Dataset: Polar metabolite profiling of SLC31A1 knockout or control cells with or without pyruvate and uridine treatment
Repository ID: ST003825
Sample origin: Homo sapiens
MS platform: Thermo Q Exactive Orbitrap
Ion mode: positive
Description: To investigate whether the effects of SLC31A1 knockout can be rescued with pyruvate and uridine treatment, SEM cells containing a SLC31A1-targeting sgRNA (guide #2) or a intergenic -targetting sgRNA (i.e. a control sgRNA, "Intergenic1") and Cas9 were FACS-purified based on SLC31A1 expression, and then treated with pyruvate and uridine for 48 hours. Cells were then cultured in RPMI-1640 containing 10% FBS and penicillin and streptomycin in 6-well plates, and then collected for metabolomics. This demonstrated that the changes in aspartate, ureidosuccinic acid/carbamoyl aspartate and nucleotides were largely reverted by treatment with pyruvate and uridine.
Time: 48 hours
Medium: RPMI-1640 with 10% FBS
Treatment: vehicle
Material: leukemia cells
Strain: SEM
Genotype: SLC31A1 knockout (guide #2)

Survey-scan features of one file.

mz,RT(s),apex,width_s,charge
203.082,341,4.6e4,52,-
332.097,341,3.9e4,24,-
250.988,341,3.9e4,35,-
224.076,341,3.6e4,40,-
306.098,343,2.6e5,18,1
162.076,343,2.3e5,34,-
560.043,343,9.4e4,38,-
305.102,343,8.0e4,12,-
154.074,343,7.6e4,25,-
296.097,343,5.9e4,44,-
245.113,343,5.5e4,53,-
202.180,343,5.3e4,80,-
139.039,343,3.5e4,19,-
228.232,343,3.5e4,24,-
173.056,344,2.5e5,31,-
132.097,344,1.2e5,35,-
192.050,344,9.6e4,32,-
120.061,344,9.2e4,16,-
119.083,344,7.8e4,18,-
288.088,344,5.4e4,16,-
128.034,344,4.6e4,19,-
721.501,344,4.5e4,38,-
269.077,344,4.2e4,13,-
300.201,344,3.7e4,22,-
176.139,346,3.3e5,19,-
289.091,346,2.6e5,35,-
118.082,346,1.5e5,22,-
113.071,346,1.1e5,55,-
140.126,346,4.1e4,10,-
118.091,347,1.6e5,10,-
130.061,347,1.2e5,55,-
390.119,347,1.1e5,40,-
197.092,347,1.1e5,24,-
221.092,347,8.2e4,29,-
154.097,347,6.2e4,47,-
310.111,347,5.8e4,56,-
254.012,347,5.5e4,43,-
150.027,347,4.7e4,16,-
80.049,347,4.4e4,46,-
185.101,347,4.4e4,19,-
295.210,347,4.4e4,59,-
691.990,347,4.3e4,13,-
243.097,347,4.2e4,25,-
302.067,347,3.7e4,22,-
438.377,347,3.4e4,10,-
204.100,347,3.0e4,9,-
118.083,349,1.6e5,18,-
320.077,349,1.4e5,29,-
134.106,349,8.6e4,44,-
102.050,349,8.0e4,37,-
209.201,349,6.1e4,28,-
118.081,349,5.9e4,28,-
138.122,349,4.6e4,18,-
227.139,349,4.6e4,18,-
157.133,349,4.4e4,41,-
567.061,349,4.1e4,13,-
371.314,349,3.7e4,22,-
231.091,349,3.3e4,13,-
275.070,350,1.3e5,19,-
227.103,350,7.5e4,52,-
141.123,350,5.3e4,19,-
338.088,350,4.8e4,28,-
127.050,350,4.2e4,69,-
163.075,350,4.1e4,24,-
118.093,350,3.7e4,12,-
152.071,352,6.6e4,52,-
210.061,352,5.7e4,22,-
198.043,352,5.0e4,49,-
179.081,352,4.8e4,10,-
134.109,352,4.3e4,16,-
314.134,352,3.1e4,6,-
131.081,353,2.7e5,43,-
253.082,353,2.4e5,24,-
122.070,353,1.5e5,37,-
134.118,353,1.1e5,29,-
319.065,353,1.1e5,41,-
132.108,353,7.9e4,18,-
113.023,353,6.8e4,24,-
115.050,353,5.6e4,37,-
193.134,353,5.2e4,93,-
270.103,353,4.4e4,10,-
212.103,353,4.3e4,10,-
841.940,353,4.0e4,29,-
225.087,355,2.1e5,22,-
120.061,355,1.5e5,21,-
457.303,355,4.4e4,12,-
228.098,355,4.2e4,31,-
237.169,355,3.8e4,16,-
90.547,355,3.4e4,72,-
232.154,356,1.7e5,53,-
190.071,356,1.2e5,35,-
102.082,356,8.6e4,13,-
120.100,356,7.3e4,10,-
318.117,356,6.6e4,59,-
277.102,356,6.2e4,60,-
187.096,356,4.8e4,52,-
116.071,356,4.4e4,37,-
227.212,356,4.4e4,31,-
311.179,356,3.7e4,81,-
518.033,358,4.5e4,22,-
313.175,358,3.8e4,13,-
517.040,359,1.4e5,35,-
912.004,359,9.3e4,31,-
185.165,359,6.6e4,34,-
110.060,359,4.6e4,55,-
123.080,359,4.0e4,22,-
182.190,359,3.6e4,9,-
161.092,360,1.9e5,31,-
294.082,360,1.3e5,24,-
120.030,360,7.0e4,22,-
410.072,360,5.6e4,10,-
240.050,360,5.6e4,31,-
269.113,360,5.3e4,25,-
229.099,360,5.2e4,19,-
181.097,360,4.7e4,19,-
203.175,360,4.3e4,62,-
131.034,362,3.7e4,15,-
246.097,362,3.7e4,43,-
270.120,363,1.4e5,15,-
160.060,363,1.4e5,41,-
272.135,363,1.0e5,19,-
159.092,363,9.6e4,16,-
144.081,363,6.8e4,24,-
235.081,363,5.6e4,18,-
498.027,363,5.3e4,40,-
180.032,363,4.4e4,29,-
132.081,363,4.2e4,15,-
148.097,363,4.1e4,13,-
337.104,363,3.6e4,24,-
207.124,363,3.5e4,25,-
74.060,365,2.5e5,37,-
477.949,365,1.2e5,26,-
204.100,365,8.4e4,15,-
250.988,365,5.1e4,16,-
451.935,365,5.0e4,30,-
198.149,365,4.8e4,57,-
152.016,365,4.0e4,70,-
107.065,365,3.9e4,12,-
114.055,365,3.8e4,68,-
128.101,365,3.6e4,16,-
198.185,365,3.5e4,47,-
296.123,365,3.4e4,28,-
336.128,365,3.2e4,13,-
158.068,366,3.5e5,24,-
140.044,366,1.3e5,21,-
250.109,366,1.2e5,15,-
146.060,366,1.1e5,19,-
157.071,366,8.6e4,15,-
247.109,366,4.9e4,28,-
200.165,366,4.2e4,15,-
90.547,366,4.2e4,10,-
170.060,366,3.6e4,13,-
109.063,368,2.4e5,24,-
466.906,368,8.4e4,31,-
121.063,368,8.0e4,41,-
158.076,368,5.3e4,13,-
151.058,368,4.3e4,15,-
387.102,368,4.1e4,10,-
215.139,368,3.9e4,52,-
126.074,368,3.6e4,18,-
155.069,369,3.5e5,22,-
151.062,369,2.7e5,22,-
137.045,369,1.3e5,19,-
215.074,369,7.1e4,37,-
268.104,369,5.9e4,58,-
155.075,369,5.7e4,21,-
178.050,369,5.3e4,47,-
136.039,369,4.7e4,22,-
319.093,369,4.2e4,31,-
187.079,369,3.7e4,28,-
179.064,369,3.4e4,34,-
576.002,371,1.2e5,50,-
135.028,371,9.4e4,24,-
313.143,371,4.9e4,56,-
557.991,371,4.0e4,31,-
154.044,371,3.9e4,55,-
402.095,371,3.2e4,15,-
294.054,371,3.0e4,9,-
100.112,372,3.3e5,105,-
152.054,372,2.3e5,21,-
103.052,372,1.1e5,29,-
134.035,372,1.0e5,21,-
289.072,372,4.2e4,38,-
193.159,372,3.9e4,44,-
317.085,372,3.8e4,37,-
846.896,372,3.8e4,7,-
211.169,372,3.4e4,12,-
294.226,372,3.1e4,33,-
286.139,374,3.3e5,7,-
139.050,374,5.4e4,15,-
172.116,374,5.3e4,102,-
182.190,374,4.1e4,9,-
197.045,374,3.9e4,21,-
150.027,374,3.5e4,13,-
219.057,374,3.2e4,19,-
99.055,374,2.9e4,31,-
450.932,375,3.5e5,22,-
196.060,375,1.5e5,84,-
194.085,375,1.2e5,55,-
304.149,375,1.1e5,16,-
